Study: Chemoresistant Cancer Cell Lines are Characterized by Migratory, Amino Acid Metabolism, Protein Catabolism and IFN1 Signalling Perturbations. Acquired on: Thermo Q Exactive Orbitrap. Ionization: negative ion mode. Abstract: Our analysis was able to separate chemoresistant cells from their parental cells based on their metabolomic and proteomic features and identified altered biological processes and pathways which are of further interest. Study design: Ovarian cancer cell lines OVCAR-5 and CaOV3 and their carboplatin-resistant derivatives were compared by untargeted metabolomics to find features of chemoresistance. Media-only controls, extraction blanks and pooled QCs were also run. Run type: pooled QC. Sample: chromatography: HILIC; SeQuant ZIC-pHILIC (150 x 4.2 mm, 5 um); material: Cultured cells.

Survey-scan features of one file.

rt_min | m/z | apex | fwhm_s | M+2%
15.59 | 306.0761 | 4.8e5 | 9 | -
15.61 | 528.7339 | 3.6e6 | 5 | -
15.61 | 462.7632 | 3.5e6 | 6 | -
15.61 | 586.6926 | 3.0e6 | 5 | -
15.61 | 424.7664 | 2.9e6 | 6 | -
15.61 | 526.7374 | 2.6e6 | 5 | -
15.61 | 300.8369 | 2.5e6 | 8 | -
15.61 | 460.7674 | 2.5e6 | 5 | -
15.61 | 464.7603 | 2.3e6 | 5 | -
15.61 | 520.7221 | 2.3e6 | 7 | -
15.61 | 366.8083 | 2.1e6 | 6 | -
15.61 | 406.8001 | 2.0e6 | 5 | -
15.61 | 446.7718 | 1.8e6 | 5 | -
15.61 | 445.7742 | 1.7e6 | 5 | -
15.61 | 358.7947 | 1.6e6 | 7 | -
15.61 | 183.9625 | 1.6e6 | 8 | -
15.61 | 588.6899 | 1.6e6 | 5 | -
15.61 | 393.7906 | 1.5e6 | 5 | -
15.61 | 413.7869 | 1.4e6 | 4 | -
15.61 | 584.6964 | 1.4e6 | 5 | -
15.61 | 383.8090 | 1.4e6 | 4 | -
15.61 | 566.7283 | 1.4e6 | 5 | -
15.61 | 632.7016 | 1.3e6 | 5 | -
15.61 | 470.7192 | 1.3e6 | 8 | -
15.61 | 392.7929 | 1.3e6 | 5 | -
15.61 | 570.7219 | 1.3e6 | 5 | -
15.61 | 475.7522 | 1.2e6 | 5 | -
15.61 | 472.7719 | 1.2e6 | 5 | -
15.61 | 518.7253 | 1.1e6 | 7 | -
15.61 | 474.7531 | 1.1e6 | 5 | -
15.61 | 239.9242 | 1.0e6 | 8 | -
15.61 | 466.7687 | 1.0e6 | 4 | -
15.61 | 506.7548 | 1.0e6 | 5 | -
15.61 | 628.6825 | 9.7e5 | 4 | -
15.61 | 435.7929 | 9.0e5 | 4 | -
15.61 | 443.7653 | 9.0e5 | 4 | -
15.61 | 458.7483 | 8.9e5 | 8 | -
15.61 | 419.7624 | 8.8e5 | 5 | -
15.61 | 504.7290 | 8.8e5 | 5 | -
15.61 | 441.7676 | 8.5e5 | 4 | -
